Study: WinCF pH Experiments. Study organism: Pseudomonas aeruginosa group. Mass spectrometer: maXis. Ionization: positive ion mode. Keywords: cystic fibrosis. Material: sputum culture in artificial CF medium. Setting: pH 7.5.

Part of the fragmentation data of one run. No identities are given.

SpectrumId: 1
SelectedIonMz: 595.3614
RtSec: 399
peakList:
  317.208: 100
  301.139: 29
  149.022: 25
  318.214: 25
  205.083: 14
  317.273: 14
  319.120: 13
  242.285: 12
  299.267: 10
  279.157: 10
  155.096: 10
  133.100: 10
  97.098: 10
  115.074: 10

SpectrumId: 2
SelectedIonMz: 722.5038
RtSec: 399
peakList:
  184.071: 100
  291.232: 31
  177.110: 28
  247.205: 24
  133.086: 23
  722.498: 17
  273.227: 16
  173.095: 14
  666.477: 13
  579.528: 12
  319.269: 12
  292.232: 11
  542.487: 11
  221.137: 11

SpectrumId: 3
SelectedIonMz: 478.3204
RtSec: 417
peakList:
  478.322: 100
  264.267: 12
  105.070: 11
  133.085: 11
  226.083: 11
  169.117: 11
  197.081: 10
  377.148: 10
  329.195: 9
  348.335: 9
  386.920: 9
  107.087: 9
  183.173: 9
  291.042: 9

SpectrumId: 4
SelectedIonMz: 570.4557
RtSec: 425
peakList:
  133.086: 100
  270.317: 37
  371.221: 32
  177.110: 20
  301.138: 20
  239.149: 16
  265.168: 14
  271.314: 13
  133.109: 12
  178.114: 12
  135.125: 10
  221.135: 10
  284.218: 10
  371.291: 9

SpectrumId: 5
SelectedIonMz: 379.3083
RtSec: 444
peakList:
  379.310: 100
  121.102: 11
  325.210: 11
  175.070: 11
  245.130: 10
  320.328: 10
  98.985: 10
  185.093: 10
  251.049: 10
  340.191: 10
  334.339: 9
  57.061: 9
  119.081: 9
  111.041: 9

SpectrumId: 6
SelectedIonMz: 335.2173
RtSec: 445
peakList:
  224.127: 100
  226.130: 20
  225.129: 19
  160.122: 16
  224.165: 16
  225.076: 16
  95.087: 15
  151.075: 15
  175.114: 15
  152.105: 14
  195.086: 13
  124.089: 13
  135.067: 12
  179.084: 12

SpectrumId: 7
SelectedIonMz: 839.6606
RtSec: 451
peakList:
  184.072: 100
  185.076: 16
  782.549: 11
  577.519: 11
  184.100: 10
  839.660: 10
  341.372: 10
  579.535: 10
  780.557: 9
  565.506: 9
  836.688: 8
  836.627: 8
  721.464: 8
  778.604: 8

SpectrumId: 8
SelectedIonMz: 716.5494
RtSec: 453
peakList:
  184.073: 100
  577.519: 65
  575.500: 18
  578.522: 18
  133.086: 16
  185.075: 10
  177.109: 10
  239.232: 8
  263.236: 7
  313.269: 7
  285.288: 6
  111.116: 6
  175.096: 6
  221.135: 6

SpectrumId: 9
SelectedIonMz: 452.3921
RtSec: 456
peakList:
  133.086: 100
  239.144: 29
  141.878: 17
  138.134: 16
  250.087: 16
  134.088: 16
  240.155: 14
  214.086: 14
  324.260: 14
  195.119: 14
  378.309: 14
  108.076: 13
  130.067: 13
  163.111: 13

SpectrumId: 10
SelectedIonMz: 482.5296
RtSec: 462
peakList:
  482.527: 100
  480.517: 49
  258.276: 40
  254.278: 28
  268.298: 25
  465.350: 22
  184.071: 17
  295.241: 16
  132.102: 16
  283.314: 15
  147.136: 15
  466.566: 15
  467.545: 15
  200.106: 14

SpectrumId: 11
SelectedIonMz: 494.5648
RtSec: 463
peakList:
  494.564: 100
  133.089: 7
  209.076: 5
  159.047: 5
  183.065: 4
  270.310: 4
  455.316: 4
  131.116: 4
  225.127: 4
  322.345: 4
  357.265: 4
  182.976: 4
  69.969: 4
  234.109: 4

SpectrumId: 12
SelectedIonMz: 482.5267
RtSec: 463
peakList:
  482.528: 100
  480.518: 34
  254.282: 28
  464.509: 27
  465.348: 21
  167.150: 18
  171.136: 17
  179.072: 15
  223.106: 14
  257.147: 13
  242.294: 13
  439.115: 13
  153.095: 12
  189.085: 12

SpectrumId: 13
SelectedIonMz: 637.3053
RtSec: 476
peakList:
  581.242: 100
  582.248: 38
  525.180: 35
  637.308: 28
  393.084: 26
  583.246: 24
  337.023: 23
  335.210: 18
  320.144: 18
  109.106: 16
  526.185: 16
  469.110: 16
  311.285: 15
  458.422: 12

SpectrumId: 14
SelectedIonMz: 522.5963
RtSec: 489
peakList:
  522.591: 100
  184.076: 29
  237.111: 13
  339.311: 13
  140.070: 12
  143.010: 12
  283.263: 12
  119.083: 10
  155.093: 10
  140.169: 10
  236.129: 10
  413.183: 10
  199.196: 10
  249.064: 10

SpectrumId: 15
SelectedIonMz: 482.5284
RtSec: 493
peakList:
  482.528: 100
  480.512: 44
  254.282: 19
  199.053: 18
  464.516: 16
  258.280: 10
  421.333: 8
  240.266: 8
  255.285: 7
  435.519: 7
  465.520: 6
  282.313: 5
  466.523: 5
  125.067: 5

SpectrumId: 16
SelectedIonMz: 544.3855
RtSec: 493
peakList:
  225.075: 100
  207.064: 35
  185.079: 33
  225.108: 20
  179.070: 17
  202.099: 14
  197.076: 13
  263.125: 13
  192.132: 12
  153.087: 12
  128.073: 11
  151.080: 11
  189.058: 11
  226.079: 11

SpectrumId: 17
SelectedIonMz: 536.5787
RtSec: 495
peakList:
  397.366: 100
  536.578: 52
  398.372: 28
  366.376: 14
  399.376: 12
  265.252: 12
  95.110: 10
  477.328: 10
  141.167: 10
  97.062: 10
  109.101: 10
  124.016: 9
  155.024: 9
  212.233: 9

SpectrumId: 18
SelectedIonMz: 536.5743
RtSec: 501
peakList:
  536.574: 100
  519.440: 21
  397.358: 20
  282.313: 20
  282.276: 19
  366.374: 14
  245.099: 13
  284.294: 13
  285.295: 13
  181.045: 12
  159.085: 12
  115.095: 11
  139.129: 11
  214.081: 11

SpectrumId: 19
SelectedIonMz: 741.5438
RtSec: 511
peakList:
  184.071: 100
  603.533: 76
  741.550: 21
  601.518: 19
  683.477: 16
  146.984: 16
  596.216: 14
  604.543: 14
  164.007: 12
  605.541: 12
  113.061: 11
  379.237: 11
  559.508: 10
  578.531: 10

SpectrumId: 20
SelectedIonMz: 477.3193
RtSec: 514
peakList:
  365.192: 100
  477.315: 90
  253.066: 48
  243.174: 33
  153.057: 31
  279.157: 30
  95.089: 29
  349.274: 27
  233.109: 27
  199.053: 25
  214.093: 23
  223.065: 22
  327.303: 22
  165.113: 21

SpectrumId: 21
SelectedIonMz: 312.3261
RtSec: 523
peakList:
  312.323: 100
  310.306: 29
  97.104: 15
  130.128: 15
  214.107: 14
  150.070: 13
  166.167: 13
  121.098: 12
  150.107: 11
  109.102: 11
  230.131: 11
  143.089: 10
  270.180: 10
  172.084: 10

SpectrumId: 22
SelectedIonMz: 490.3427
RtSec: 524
peakList:
  361.192: 100
  417.255: 59
  362.195: 32
  305.129: 31
  418.260: 14
  473.317: 9
  419.250: 8
  306.128: 8
  155.007: 7
  360.195: 7
  210.112: 7
  363.189: 6
  184.113: 6
  289.284: 6

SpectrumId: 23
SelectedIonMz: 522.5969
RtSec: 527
peakList:
  522.596: 100
  520.579: 8
  483.912: 8
  282.313: 7
  144.075: 7
  510.801: 7
  227.180: 7
  201.162: 6
  161.011: 6
  121.065: 6
  479.436: 6
  507.518: 6
  520.492: 6
  121.104: 6

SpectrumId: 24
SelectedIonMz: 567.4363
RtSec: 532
peakList:
  248.127: 100
  266.139: 84
  202.122: 35
  249.132: 28
  197.080: 23
  230.115: 19
  267.141: 17
  235.058: 12
  253.069: 12
  181.050: 12
  174.132: 12
  207.061: 11
  162.141: 9
  220.128: 9

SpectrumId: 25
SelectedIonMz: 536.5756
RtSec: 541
peakList:
  536.575: 100
  282.319: 14
  520.578: 9
  286.308: 8
  204.801: 7
  283.316: 7
  285.332: 6
  495.308: 6
  339.264: 6
  286.355: 6
  155.017: 6
  431.022: 5
  124.934: 5
  152.105: 5

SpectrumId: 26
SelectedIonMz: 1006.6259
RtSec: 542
peakList:
  621.309: 100
  622.310: 60
  391.281: 56
  643.289: 44
  382.440: 26
  383.443: 19
  623.317: 11
  565.246: 9
  644.296: 7
  389.294: 6
  621.391: 6
  389.326: 6
  369.295: 6
  638.338: 5

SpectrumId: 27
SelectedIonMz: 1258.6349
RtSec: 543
peakList:
  621.310: 100
  622.316: 26
  638.332: 18
  641.450: 11
  643.299: 11
  760.583: 9
  703.580: 9
  763.624: 9
  761.593: 8
  599.032: 7
  352.233: 7
  762.610: 7
  642.465: 7
  185.072: 6

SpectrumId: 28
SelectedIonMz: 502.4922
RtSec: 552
peakList:
  375.210: 100
  431.269: 61
  376.212: 33
  319.140: 28
  197.122: 15
  432.268: 15
  487.324: 15
  124.122: 13
  222.159: 13
  118.093: 12
  455.383: 11
  131.082: 10
  265.268: 10
  171.081: 10

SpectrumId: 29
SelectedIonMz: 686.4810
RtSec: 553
peakList:
  251.093: 100
  269.100: 90
  325.164: 41
  233.080: 32
  308.148: 29
  309.153: 28
  326.163: 23
  252.093: 15
  279.157: 13
  549.488: 13
  270.104: 13
  289.142: 13
  307.154: 12
  456.302: 11

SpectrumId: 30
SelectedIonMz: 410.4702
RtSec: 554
peakList:
  410.470: 100
  184.073: 16
  264.270: 14
  99.090: 14
  185.099: 14
  242.287: 13
  173.121: 13
  214.264: 12
  145.095: 12
  123.116: 11
  194.189: 11
  91.058: 11
  156.135: 11
  286.138: 11
